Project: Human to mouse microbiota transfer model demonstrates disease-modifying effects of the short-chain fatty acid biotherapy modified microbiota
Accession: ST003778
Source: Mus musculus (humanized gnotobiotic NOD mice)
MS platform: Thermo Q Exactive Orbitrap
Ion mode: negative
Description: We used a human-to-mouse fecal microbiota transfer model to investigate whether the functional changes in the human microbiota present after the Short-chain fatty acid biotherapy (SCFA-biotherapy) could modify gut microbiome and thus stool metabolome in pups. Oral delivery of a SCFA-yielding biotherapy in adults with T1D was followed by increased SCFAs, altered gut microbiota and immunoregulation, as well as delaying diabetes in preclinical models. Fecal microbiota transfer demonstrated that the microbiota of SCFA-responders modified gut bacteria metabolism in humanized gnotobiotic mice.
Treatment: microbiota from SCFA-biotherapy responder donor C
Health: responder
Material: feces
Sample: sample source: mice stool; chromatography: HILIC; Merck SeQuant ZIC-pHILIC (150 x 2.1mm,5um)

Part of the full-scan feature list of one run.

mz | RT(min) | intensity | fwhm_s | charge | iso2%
94.9805 | 10.81 | 2.0e6 | 233 | - | -
274.0930 | 10.81 | 1.8e6 | 52 | - | -
147.0319 | 10.81 | 1.7e6 | 15 | - | -
248.0775 | 10.81 | 7.2e5 | 24 | - | -
135.0661 | 10.81 | 6.9e5 | 26 | - | -
339.0922 | 10.81 | 6.8e5 | 16 | - | -
180.0662 | 10.81 | 6.5e5 | 12 | - | -
432.0596 | 10.81 | 5.1e5 | 15 | - | -
325.1406 | 10.81 | 4.7e5 | 10 | - | -
220.0722 | 10.81 | 4.4e5 | 14 | - | -
197.0563 | 10.81 | 4.3e5 | 44 | - | -
282.0287 | 10.83 | 2.4e6 | 14 | - | -
188.0351 | 10.83 | 2.2e6 | 13 | - | -
329.1023 | 10.83 | 1.3e6 | 16 | - | -
244.0189 | 10.83 | 1.2e6 | 15 | - | -
365.0986 | 10.83 | 1.0e6 | 15 | - | -
384.0927 | 10.83 | 6.2e5 | 16 | - | -
209.0537 | 10.83 | 6.2e5 | 19 | - | -
535.1539 | 10.83 | 6.0e5 | 14 | - | -
278.1243 | 10.83 | 5.1e5 | 17 | - | -
222.0076 | 10.83 | 4.8e5 | 12 | - | -
92.0654 | 10.83 | 3.7e5 | 15 | - | -
87.0450 | 10.83 | 3.3e5 | 25 | - | -
474.1251 | 10.84 | 2.1e6 | 11 | 1 | -
496.1078 | 10.84 | 1.6e6 | 11 | - | -
169.0504 | 10.84 | 9.8e5 | 14 | - | -
389.1553 | 10.84 | 8.6e5 | 54 | - | -
290.0024 | 10.84 | 6.8e5 | 16 | - | -
398.0544 | 10.84 | 6.6e5 | 11 | - | -
265.0930 | 10.84 | 6.2e5 | 25 | - | -
118.0294 | 10.84 | 6.0e5 | 16 | - | -
132.0450 | 10.84 | 5.3e5 | 10 | - | -
96.9598 | 10.84 | 4.7e5 | 9 | - | -
130.0507 | 10.84 | 4.4e5 | 43 | - | -
272.1253 | 10.86 | 1.6e6 | 22 | - | -
433.0878 | 10.86 | 1.3e6 | 9 | - | -
245.1139 | 10.86 | 5.3e5 | 45 | - | -
133.0141 | 10.86 | 2.9e5 | 13 | - | -
329.0476 | 10.87 | 1.4e6 | 15 | - | -
264.0735 | 10.87 | 9.7e5 | 24 | - | -
271.0945 | 10.87 | 7.9e5 | 25 | - | -
293.1139 | 10.87 | 7.0e5 | 20 | - | -
247.0444 | 10.87 | 4.6e5 | 8 | - | -
230.0663 | 10.87 | 4.2e5 | 9 | - | -
340.0669 | 10.87 | 4.0e5 | 8 | - | -
152.5329 | 10.89 | 1.8e6 | 16 | 2 | -
128.0714 | 10.89 | 9.4e5 | 15 | - | -
276.0976 | 10.89 | 7.4e5 | 11 | - | -
157.0132 | 10.89 | 5.8e5 | 9 | - | -
267.0900 | 10.89 | 5.7e5 | 10 | - | -
263.0772 | 10.89 | 5.6e5 | 63 | - | -
189.0878 | 10.89 | 3.8e5 | 36 | - | -
115.0035 | 10.90 | 6.6e5 | 35 | - | -
218.1113 | 10.90 | 3.9e5 | 12 | - | -
341.0870 | 10.90 | 3.4e5 | 19 | - | -
235.0278 | 10.90 | 3.0e5 | 13 | - | -
318.0829 | 10.92 | 6.2e5 | 21 | - | -
188.1006 | 10.92 | 5.2e5 | 33 | - | -
250.0383 | 10.92 | 4.2e5 | 17 | - | -
309.1451 | 10.92 | 4.0e5 | 15 | - | -
194.0929 | 10.92 | 3.6e5 | 9 | - | -
231.0406 | 10.92 | 2.5e5 | 4 | - | -
131.0348 | 10.93 | 7.3e5 | 26 | - | -
223.0829 | 10.93 | 4.6e5 | 15 | - | -
202.0356 | 10.93 | 3.2e5 | 9 | - | -
115.0399 | 10.93 | 3.0e5 | 94 | - | -
392.0975 | 10.93 | 2.9e5 | 10 | - | -
156.0665 | 10.93 | 2.8e5 | 10 | - | -
146.0457 | 10.95 | 1.9e6 | 22 | - | -
288.1089 | 10.95 | 9.1e5 | 54 | - | -
397.1607 | 10.95 | 8.2e5 | 20 | - | -
350.0712 | 10.95 | 7.9e5 | 15 | - | -
196.0285 | 10.95 | 7.5e5 | 13 | - | -
323.0777 | 10.95 | 6.6e5 | 27 | - | -
283.0934 | 10.95 | 6.1e5 | 9 | - | -
252.0873 | 10.95 | 5.1e5 | 46 | - | -
247.0825 | 10.95 | 3.8e5 | 23 | - | -
277.2169 | 10.95 | 3.0e5 | 29 | - | -
166.0543 | 10.96 | 1.5e6 | 240 | - | -
120.0502 | 10.96 | 8.1e5 | 9 | - | -
125.8997 | 10.96 | 6.3e5 | 319 | - | -
288.0713 | 10.96 | 5.9e5 | 24 | - | -
261.0613 | 10.96 | 5.4e5 | 22 | - | -
395.0184 | 10.96 | 3.5e5 | 9 | - | -
305.1072 | 10.98 | 2.4e5 | 7 | - | -
280.0813 | 10.98 | 2.4e5 | 26 | - | -
141.0192 | 10.98 | 2.3e5 | 19 | - | -
175.0246 | 10.99 | 9.7e5 | 17 | - | -
257.0781 | 10.99 | 3.2e5 | 27 | - | -
193.0504 | 10.99 | 3.1e5 | 18 | - | -
299.0747 | 10.99 | 2.8e5 | 25 | - | -
327.1062 | 10.99 | 2.3e5 | 5 | - | -
308.0775 | 11.01 | 3.9e5 | 9 | - | -
312.1082 | 11.01 | 2.5e5 | 35 | - | -
534.2405 | 11.01 | 2.3e5 | 16 | - | -
256.0939 | 11.02 | 8.7e5 | 19 | - | -
307.1043 | 11.02 | 7.1e5 | 24 | - | -
181.0870 | 11.02 | 5.2e5 | 15 | - | -
150.0419 | 11.02 | 5.1e5 | 18 | - | -
214.0446 | 11.02 | 3.3e5 | 9 | - | -
297.1089 | 11.02 | 2.4e5 | 32 | - | -
221.0301 | 11.02 | 2.2e5 | 10 | - | -
254.1030 | 11.04 | 5.7e5 | 20 | - | -
138.0196 | 11.04 | 2.9e5 | 22 | - | -
137.1044 | 11.05 | 2.0e6 | 19 | - | -
144.0300 | 11.05 | 5.0e5 | 13 | - | -
273.0868 | 11.05 | 3.2e5 | 10 | - | -
199.0720 | 11.05 | 3.0e5 | 25 | - | -
191.0197 | 11.05 | 2.9e5 | 17 | - | -
298.0559 | 11.05 | 2.8e5 | 16 | - | -
275.1135 | 11.05 | 2.7e5 | 16 | - | -
176.0562 | 11.07 | 1.6e6 | 23 | - | -
182.0127 | 11.07 | 5.7e5 | 14 | - | -
131.0905 | 11.07 | 4.3e5 | 17 | - | -
181.0596 | 11.07 | 4.0e5 | 16 | - | -
213.0516 | 11.07 | 3.2e5 | 14 | - | -
224.0581 | 11.07 | 2.8e5 | 15 | - | -
230.1031 | 11.07 | 2.8e5 | 25 | - | -
316.1514 | 11.07 | 2.4e5 | 16 | - | -
126.0196 | 11.07 | 2.3e5 | 15 | - | -
137.0243 | 11.08 | 3.7e5 | 15 | - | -
251.0228 | 11.08 | 3.0e5 | 15 | - | -
207.0299 | 11.08 | 2.9e5 | 16 | - | -
225.0382 | 11.08 | 2.8e5 | 12 | - | -
195.0327 | 11.08 | 2.3e5 | 9 | - | -
261.1343 | 11.10 | 6.8e5 | 14 | - | -
277.1288 | 11.10 | 6.8e5 | 39 | - | -
283.1299 | 11.10 | 6.1e5 | 16 | - | -
211.0722 | 11.10 | 5.0e5 | 27 | - | -
301.1404 | 11.10 | 4.0e5 | 14 | - | -
174.0771 | 11.10 | 3.9e5 | 20 | - | -
163.0399 | 11.10 | 3.7e5 | 28 | - | -
120.0382 | 11.10 | 3.2e5 | 16 | - | -
431.1177 | 11.10 | 2.2e5 | 38 | - | -
332.0773 | 11.11 | 7.6e5 | 16 | 1 | -
219.0510 | 11.11 | 4.5e5 | 35 | - | -
383.0782 | 11.11 | 4.5e5 | 25 | - | -
234.0521 | 11.11 | 4.4e5 | 15 | - | -
198.0403 | 11.11 | 3.0e5 | 16 | - | -
171.0773 | 11.11 | 2.9e5 | 16 | - | -
215.0561 | 11.13 | 2.3e6 | 23 | 1 | -
276.0734 | 11.13 | 1.4e6 | 18 | - | -
276.1089 | 11.13 | 6.0e5 | 29 | - | -
360.1415 | 11.13 | 5.7e5 | 21 | - | -
215.0748 | 11.13 | 3.1e5 | 16 | - | -
560.6168 | 11.13 | 2.7e5 | 20 | - | -
342.1180 | 11.13 | 2.5e5 | 33 | - | -
218.0666 | 11.14 | 1.4e6 | 26 | - | -
204.0301 | 11.14 | 1.2e6 | 16 | - | -
185.0566 | 11.14 | 6.7e5 | 50 | - | -
182.0570 | 11.14 | 6.6e5 | 25 | - | -
285.0613 | 11.14 | 5.7e5 | 27 | - | -
293.0879 | 11.14 | 4.9e5 | 122 | - | -
241.0827 | 11.14 | 4.3e5 | 15 | - | -
250.0718 | 11.14 | 3.8e5 | 23 | - | -
243.0614 | 11.14 | 3.0e5 | 24 | - | -
204.0594 | 11.14 | 2.6e5 | 16 | - | -
373.0755 | 11.16 | 5.8e5 | 12 | - | -
189.0768 | 11.16 | 4.6e5 | 27 | - | -
291.0720 | 11.16 | 4.2e5 | 18 | - | -
361.1124 | 11.16 | 3.7e5 | 30 | - | -
259.0714 | 11.16 | 3.4e5 | 14 | - | -
295.1296 | 11.16 | 3.2e5 | 35 | - | -
383.4134 | 11.16 | 3.1e5 | 14 | - | -
291.1446 | 11.16 | 2.8e5 | 8 | - | -
137.0355 | 11.17 | 1.6e6 | 23 | - | -
197.0124 | 11.17 | 9.1e5 | 16 | - | -
296.0997 | 11.17 | 2.8e5 | 21 | - | -
362.1826 | 11.17 | 2.7e5 | 12 | - | -
213.0768 | 11.17 | 2.4e5 | 87 | - | -
266.0268 | 11.19 | 6.9e5 | 15 | - | -
117.0191 | 11.19 | 5.4e5 | 52 | - | -
323.1233 | 11.19 | 4.9e5 | 16 | - | -
246.0616 | 11.19 | 3.2e5 | 16 | - | -
309.1067 | 11.21 | 8.0e5 | 26 | - | -
284.0451 | 11.21 | 7.1e5 | 16 | - | -
239.1035 | 11.21 | 3.7e5 | 20 | - | -
455.0960 | 11.21 | 2.5e5 | 17 | - | -
245.1026 | 11.21 | 2.3e5 | 36 | - | -
116.0716 | 11.22 | 2.6e6 | 15 | - | -
175.0610 | 11.22 | 1.7e6 | 43 | - | -
260.0769 | 11.22 | 1.2e6 | 36 | - | -
178.0732 | 11.22 | 1.1e6 | 15 | - | -
189.0335 | 11.22 | 1.1e6 | 19 | - | -
149.0719 | 11.22 | 8.0e5 | 17 | - | -
167.0018 | 11.22 | 7.0e5 | 15 | - | -
118.9419 | 11.22 | 4.0e5 | 14 | - | -
373.4095 | 11.22 | 3.9e5 | 12 | - | -
446.1777 | 11.22 | 3.6e5 | 17 | - | -
468.1492 | 11.22 | 2.6e5 | 14 | - | -
259.1178 | 11.22 | 2.2e5 | 52 | - | -
273.0614 | 11.24 | 1.3e6 | 34 | - | -
122.9754 | 11.24 | 9.4e5 | 15 | - | -
347.1135 | 11.24 | 6.7e5 | 21 | - | -
158.0283 | 11.24 | 5.7e5 | 12 | - | -
560.1157 | 11.24 | 4.5e5 | 20 | - | -
181.0176 | 11.24 | 3.7e5 | 14 | - | -
264.1088 | 11.24 | 3.2e5 | 18 | - | -
172.0250 | 11.24 | 2.9e5 | 20 | - | -
239.0567 | 11.24 | 2.7e5 | 29 | - | -
328.1026 | 11.24 | 2.7e5 | 75 | - | -
575.1201 | 11.24 | 2.5e5 | 15 | - | -
217.1190 | 11.24 | 2.4e5 | 13 | - | -
197.0453 | 11.25 | 1.5e6 | 16 | - | -
152.0355 | 11.25 | 3.7e5 | 18 | - | -
184.0250 | 11.25 | 3.7e5 | 26 | - | -
152.0022 | 11.25 | 2.6e5 | 14 | - | -
306.0196 | 11.25 | 2.3e5 | 15 | - | -
294.0596 | 11.25 | 2.3e5 | 31 | - | -
317.0846 | 11.25 | 2.2e5 | 7 | - | -
319.0819 | 11.27 | 1.7e6 | 17 | 1 | -
159.0375 | 11.27 | 4.3e5 | 20 | - | -
397.1859 | 11.27 | 3.7e5 | 15 | - | -
136.0402 | 11.27 | 2.9e5 | 22 | - | -
355.1016 | 11.27 | 2.7e5 | 18 | - | -
470.1872 | 11.27 | 2.3e5 | 24 | - | -
93.0451 | 11.28 | 5.7e5 | 12 | - | -
156.0777 | 11.28 | 3.6e5 | 14 | - | -
242.0276 | 11.28 | 3.0e5 | 21 | - | -
197.0930 | 11.28 | 2.8e5 | 16 | - | -
205.0351 | 11.30 | 1.2e6 | 22 | - | -
449.1295 | 11.30 | 7.7e5 | 40 | 1 | -
188.0563 | 11.30 | 5.6e5 | 28 | - | -
242.0666 | 11.30 | 4.7e5 | 36 | - | -
153.0191 | 11.30 | 3.5e5 | 21 | - | -
220.0203 | 11.30 | 2.8e5 | 24 | - | -
180.0277 | 11.31 | 8.1e5 | 15 | - | -
176.0021 | 11.31 | 8.0e5 | 13 | - | -
319.0605 | 11.33 | 7.9e5 | 16 | - | -
214.0829 | 11.33 | 5.1e5 | 28 | - | -
421.1349 | 11.33 | 4.6e5 | 38 | - | -
236.1139 | 11.33 | 3.3e5 | 15 | - | -
385.0817 | 11.33 | 3.2e5 | 15 | - | -
196.0283 | 11.33 | 2.7e5 | 15 | - | -
284.1254 | 11.33 | 2.3e5 | 36 | - | -
232.0824 | 11.34 | 1.1e6 | 49 | - | -
269.1141 | 11.34 | 6.6e5 | 31 | - | -
333.1302 | 11.34 | 6.3e5 | 45 | - | -
273.0806 | 11.34 | 3.0e5 | 14 | - | -
154.0573 | 11.36 | 4.2e5 | 13 | - | -
401.0728 | 11.36 | 2.2e5 | 14 | - | -
223.0459 | 11.37 | 6.8e5 | 26 | - | -
171.0662 | 11.37 | 5.3e5 | 20 | - | -
87.0086 | 11.37 | 3.0e5 | 42 | - | -
343.1156 | 11.37 | 2.5e5 | 11 | - | -
365.1364 | 11.37 | 2.2e5 | 14 | - | -
350.1203 | 11.39 | 3.7e5 | 29 | - | -
201.0511 | 11.39 | 2.3e5 | 21 | - | -
219.0872 | 11.40 | 4.7e5 | 38 | - | -
193.0175 | 11.40 | 4.4e5 | 15 | - | -
181.0505 | 11.42 | 1.7e6 | 17 | - | -
300.1204 | 11.42 | 9.9e5 | 51 | - | -
257.0662 | 11.42 | 9.8e5 | 32 | - | -
282.0289 | 11.42 | 6.8e5 | 14 | - | -
281.1135 | 11.42 | 3.6e5 | 36 | - | -
278.1245 | 11.42 | 2.3e5 | 23 | - | -
292.1048 | 11.43 | 2.3e6 | 27 | - | -
244.0820 | 11.43 | 7.7e5 | 61 | - | -
314.0871 | 11.43 | 4.4e5 | 58 | - | -
270.1096 | 11.43 | 2.7e5 | 21 | - | -
389.1730 | 11.45 | 4.6e5 | 18 | - | -
173.0567 | 11.45 | 4.2e5 | 42 | - | -
239.0924 | 11.46 | 2.6e6 | 44 | 1 | -
209.0124 | 11.46 | 4.1e5 | 31 | - | -
172.0978 | 11.48 | 2.0e6 | 36 | 1 | -
224.0233 | 11.48 | 4.4e5 | 17 | - | -
288.1275 | 11.48 | 4.0e5 | 37 | - | -
236.0233 | 11.48 | 3.5e5 | 13 | - | -
273.1338 | 11.48 | 3.4e5 | 15 | - | -
293.1077 | 11.48 | 3.1e5 | 17 | - | -
177.0281 | 11.48 | 2.9e5 | 20 | - | -
303.1199 | 11.48 | 2.3e5 | 33 | - | -
514.3240 | 11.49 | 1.9e6 | 23 | - | -
292.0496 | 11.49 | 9.3e5 | 16 | 1 | -
143.0587 | 11.49 | 7.2e5 | 16 | - | -
258.1095 | 11.49 | 4.9e5 | 42 | - | -
187.0247 | 11.49 | 3.5e5 | 26 | - | -
184.0726 | 11.49 | 3.5e5 | 16 | - | -
199.0247 | 11.49 | 3.1e5 | 19 | - | -
327.0717 | 11.51 | 1.2e6 | 16 | - | -
313.1044 | 11.51 | 6.2e5 | 22 | - | -
325.1529 | 11.51 | 4.1e5 | 37 | - | -
415.1717 | 11.51 | 2.3e5 | 51 | - | -
371.1450 | 11.52 | 2.6e5 | 15 | - | -
515.3270 | 11.54 | 6.3e5 | 23 | - | -
267.0478 | 11.54 | 5.6e5 | 16 | - | -
345.0973 | 11.54 | 4.3e5 | 19 | - | -
150.0416 | 11.54 | 3.3e5 | 21 | - | -
169.0176 | 11.54 | 2.5e5 | 15 | - | -
227.0671 | 11.54 | 2.5e5 | 31 | - | -
186.0768 | 11.56 | 6.7e5 | 76 | - | -
225.0644 | 11.56 | 5.6e5 | 16 | - | -
239.0673 | 11.56 | 4.1e5 | 13 | - | -
222.0706 | 11.56 | 2.8e5 | 16 | - | -
184.0978 | 11.56 | 2.5e5 | 16 | - | -
203.0130 | 11.57 | 4.1e5 | 12 | - | -
741.4936 | 11.57 | 2.4e5 | 26 | - | -
191.0197 | 11.59 | 3.2e5 | 23 | - | -
185.0930 | 11.59 | 3.1e5 | 27 | - | -
365.1427 | 11.59 | 2.8e5 | 13 | - | -
276.0495 | 11.59 | 2.4e5 | 31 | - | -
146.9733 | 11.59 | 2.2e5 | 11 | - | -
94.9804 | 11.60 | 1.5e6 | 4 | - | -
275.0889 | 11.60 | 4.0e5 | 34 | - | -
411.2029 | 11.60 | 2.8e5 | 23 | - | -
215.1100 | 11.60 | 2.2e5 | 17 | - | -
216.1134 | 11.62 | 2.0e6 | 18 | - | -
343.1622 | 11.62 | 1.8e6 | 17 | 1 | -
121.0293 | 11.62 | 5.8e5 | 20 | - | -
740.4931 | 11.62 | 5.4e5 | 24 | - | -
346.0803 | 11.62 | 3.9e5 | 12 | - | -
577.3266 | 11.62 | 3.3e5 | 15 | - | -
403.1033 | 11.62 | 2.8e5 | 21 | - | -
259.1298 | 11.63 | 1.2e6 | 43 | - | -
283.0785 | 11.63 | 1.2e6 | 14 | - | -
187.1087 | 11.63 | 8.9e5 | 15 | - | -
256.1665 | 11.63 | 8.8e5 | 15 | - | -
170.0570 | 11.63 | 6.3e5 | 16 | - | -
290.1145 | 11.63 | 5.0e5 | 23 | - | -
330.1045 | 11.63 | 4.7e5 | 15 | - | -
348.0960 | 11.63 | 3.5e5 | 12 | - | -
249.1090 | 11.63 | 3.0e5 | 15 | - | -
128.0350 | 11.65 | 2.1e6 | 60 | - | -
238.0953 | 11.65 | 4.3e5 | 16 | - | -
285.0939 | 11.66 | 7.3e5 | 18 | - | -
228.0512 | 11.66 | 3.2e5 | 26 | - | -
254.1146 | 11.66 | 2.8e5 | 15 | - | -
205.0716 | 11.68 | 2.2e6 | 37 | 1 | -
329.1026 | 11.68 | 1.8e6 | 20 | - | -
147.0297 | 11.68 | 1.2e6 | 14 | - | -
288.0711 | 11.68 | 1.0e6 | 18 | - | -
159.0105 | 11.68 | 6.2e5 | 13 | - | -
410.1312 | 11.68 | 4.5e5 | 20 | - | -
511.1772 | 11.68 | 3.3e5 | 24 | - | -
223.0611 | 11.68 | 2.6e5 | 16 | - | -
129.0192 | 11.69 | 7.9e5 | 19 | - | -
183.0490 | 11.69 | 7.5e5 | 16 | - | -
396.1182 | 11.69 | 2.3e5 | 17 | - | -
172.9912 | 11.71 | 1.0e6 | 18 | - | -
256.0590 | 11.71 | 3.6e5 | 16 | - | -
320.0778 | 11.71 | 2.6e5 | 24 | - | -
355.1149 | 11.71 | 2.2e5 | 16 | - | -
222.0982 | 11.72 | 2.6e6 | 19 | 1 | -
175.0721 | 11.72 | 4.7e5 | 19 | - | -
198.0883 | 11.72 | 4.3e5 | 25 | - | -
269.0782 | 11.74 | 3.5e5 | 15 | - | -
310.0533 | 11.74 | 3.2e5 | 15 | - | -
167.0347 | 11.74 | 3.0e5 | 12 | - | -
94.9805 | 11.75 | 1.6e6 | 12 | - | -
329.1467 | 11.75 | 9.2e5 | 28 | - | -
395.1198 | 11.75 | 6.1e5 | 23 | - | -
133.0505 | 11.75 | 3.9e5 | 28 | - | -
211.0721 | 11.75 | 3.8e5 | 27 | - | -
225.0989 | 11.75 | 3.1e5 | 16 | - | -
258.0741 | 11.75 | 3.1e5 | 14 | - | -
153.0391 | 11.77 | 2.2e6 | 16 | 2 | -
313.0560 | 11.77 | 4.1e5 | 22 | - | -
513.1927 | 11.77 | 3.0e5 | 33 | - | -
173.0453 | 11.77 | 2.4e5 | 38 | - | -
164.0352 | 11.77 | 2.3e5 | 37 | - | -
347.1467 | 11.78 | 5.9e5 | 19 | - | -
174.0406 | 11.78 | 4.0e5 | 32 | - | -
180.0414 | 11.78 | 2.9e5 | 16 | - | -
351.0862 | 11.78 | 2.6e5 | 21 | - | -
318.0827 | 11.80 | 2.5e6 | 22 | - | -
274.1408 | 11.81 | 1.2e6 | 17 | 1 | -
138.0672 | 11.81 | 4.1e5 | 27 | - | -
173.0078 | 11.81 | 3.4e5 | 13 | - | -
334.1138 | 11.83 | 2.3e5 | 57 | - | -
326.0597 | 11.84 | 2.2e5 | 12 | - | -
242.0780 | 11.86 | 2.6e6 | 16 | 1 | -
349.1616 | 11.86 | 2.5e5 | 19 | - | -
215.0381 | 11.86 | 2.4e5 | 33 | - | -
182.0570 | 11.88 | 9.4e5 | 25 | - | -
345.0801 | 11.88 | 2.7e5 | 18 | - | -
323.1242 | 11.88 | 2.7e5 | 20 | - | -
319.1149 | 11.89 | 5.9e5 | 18 | - | -
563.1395 | 11.89 | 3.6e5 | 22 | - | -
301.0023 | 11.89 | 3.6e5 | 13 | - | -
217.0355 | 11.89 | 2.5e5 | 28 | - | -
94.9804 | 11.91 | 1.6e6 | 7 | - | -
220.0394 | 11.91 | 1.4e6 | 15 | - | -
251.0772 | 11.91 | 1.4e6 | 75 | - | -
152.9957 | 11.91 | 1.2e6 | 16 | - | -
431.0823 | 11.91 | 9.9e5 | 20 | - | -
227.0555 | 11.91 | 3.7e5 | 67 | - | -
453.1506 | 11.91 | 3.0e5 | 26 | - | -
264.0607 | 11.91 | 2.9e5 | 14 | - | -
215.0756 | 11.91 | 2.5e5 | 16 | - | -
299.1245 | 11.91 | 2.5e5 | 16 | - | -
293.1078 | 11.91 | 2.3e5 | 17 | - | -
219.0510 | 11.92 | 4.3e5 | 16 | - | -
240.0873 | 11.92 | 4.2e5 | 48 | - | -
121.0506 | 11.92 | 3.9e5 | 14 | - | -
373.1724 | 11.94 | 2.8e5 | 19 | - | -
208.0607 | 11.94 | 2.3e5 | 28 | - | -
273.1092 | 11.95 | 6.4e5 | 68 | - | -
317.0818 | 11.95 | 6.1e5 | 15 | - | -
374.0704 | 11.95 | 5.9e5 | 15 | - | -
234.0379 | 11.95 | 4.6e5 | 29 | - | -
